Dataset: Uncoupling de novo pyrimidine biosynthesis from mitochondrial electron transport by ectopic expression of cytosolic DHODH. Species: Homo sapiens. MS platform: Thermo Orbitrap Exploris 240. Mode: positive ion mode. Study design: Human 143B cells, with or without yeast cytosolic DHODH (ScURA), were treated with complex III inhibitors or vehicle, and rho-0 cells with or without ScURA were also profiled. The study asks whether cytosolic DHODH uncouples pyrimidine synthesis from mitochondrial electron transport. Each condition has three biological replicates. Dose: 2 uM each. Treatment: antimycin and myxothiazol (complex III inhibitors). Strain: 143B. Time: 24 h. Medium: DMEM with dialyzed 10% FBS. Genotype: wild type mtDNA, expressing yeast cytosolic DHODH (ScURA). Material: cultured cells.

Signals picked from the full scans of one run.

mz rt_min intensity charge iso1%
171.113 0.48 1.5e6 - -
104.071 0.60 1.5e6 - -
171.113 0.64 1.5e6 - -
104.071 0.71 1.6e6 - -
171.113 0.71 1.5e6 - -
104.071 0.88 1.6e6 - -
549.281 1.08 6.4e6 1 27
521.250 1.08 2.1e6 1 30
265.082 1.08 2.1e6 1 15
535.265 1.08 2.1e6 1 27
492.324 1.08 1.2e6 1 37
674.463 1.10 3.2e6 1 38
100.076 1.10 3.1e6 - -
504.324 1.10 2.5e6 1 28
552.197 1.10 1.5e6 1 43
478.178 1.10 1.2e6 1 50
618.400 1.10 1.1e6 1 33
488.203 1.11 3.3e8 1 29
456.177 1.11 5.1e7 1 26
391.284 1.11 5.0e7 1 25
732.554 1.11 9.8e6 - -
439.151 1.11 9.5e6 1 27
758.570 1.11 7.3e6 1 45
730.538 1.11 3.6e6 1 51
704.523 1.11 3.3e6 1 43
782.570 1.11 3.1e6 1 56
808.586 1.11 2.8e6 1 51
806.570 1.11 2.0e6 1 56
784.586 1.11 1.9e6 1 47
756.554 1.11 1.5e6 1 47
122.051 1.11 1.3e6 - -
786.601 1.13 2.7e6 - -
474.188 1.13 2.1e6 - -
149.023 1.13 1.6e6 1 10
832.586 1.13 1.1e6 1 71
760.586 1.14 3.3e6 1 55
488.222 1.16 2.1e6 1 23
733.557 1.18 4.4e6 1 25
706.539 1.18 1.6e6 - -
780.554 1.18 1.5e6 - -
787.605 1.18 1.3e6 1 24
149.023 1.19 1.5e6 - -
504.199 1.24 1.8e6 - -
294.206 1.32 2.0e6 1 21
387.180 1.33 3.5e7 1 22
414.285 1.33 3.2e6 1 27
522.356 1.33 2.5e6 1 37
267.123 1.33 2.4e6 1 15
279.159 1.33 1.4e6 - -
311.185 1.33 1.4e6 1 21
176.071 1.33 1.2e6 - -
397.259 1.33 1.2e6 - -
404.207 1.35 3.5e7 1 24
298.274 1.35 2.0e6 1 23
296.258 1.36 4.4e6 1 21
280.264 1.36 3.7e6 1 19
496.340 1.38 3.0e6 - -
389.187 1.38 1.2e6 - -
335.106 1.39 1.4e7 1 17
192.138 1.39 4.7e6 - -
176.071 1.39 2.5e6 1 11
341.196 1.39 1.8e6 - -
183.078 1.39 1.2e6 - -
160.043 1.41 4.7e6 1 7
357.088 1.41 2.9e6 1 20
158.154 1.41 2.9e6 1 11
226.180 1.44 1.2e7 1 13
244.191 1.44 1.0e7 1 15
192.138 1.44 5.9e6 1 12
207.159 1.44 1.6e6 1 11
163.133 1.44 1.2e6 - -
212.164 1.49 8.0e6 1 12
230.175 1.50 5.8e6 1 13
182.154 1.52 2.9e6 1 10
100.076 1.53 3.3e6 - -
198.149 1.55 7.5e6 1 10
239.139 1.55 5.0e6 1 11
216.159 1.55 3.4e6 - -
239.149 1.55 2.7e6 1 12
184.133 1.55 2.1e6 - -
171.113 1.56 5.5e6 - -
104.071 1.56 5.2e6 1 5
195.123 1.56 2.4e6 - -
114.091 1.56 2.3e6 - -
307.115 1.56 1.5e6 1 11
170.118 1.56 1.3e6 - -
354.145 1.56 1.2e6 - -
190.107 1.58 3.8e6 - -
194.085 1.58 2.9e6 1 8
114.091 1.60 1.1e7 - -
234.077 1.60 2.8e6 1 8
212.095 1.63 1.6e7 1 8
104.071 1.63 5.7e6 - -
100.076 1.64 3.1e6 - -
305.125 1.66 2.0e6 1 14
220.118 1.67 4.1e7 1 9
114.091 1.67 1.7e7 1 6
242.100 1.67 4.5e6 1 10
298.097 1.70 1.5e6 1 12
104.071 1.78 5.1e6 - -
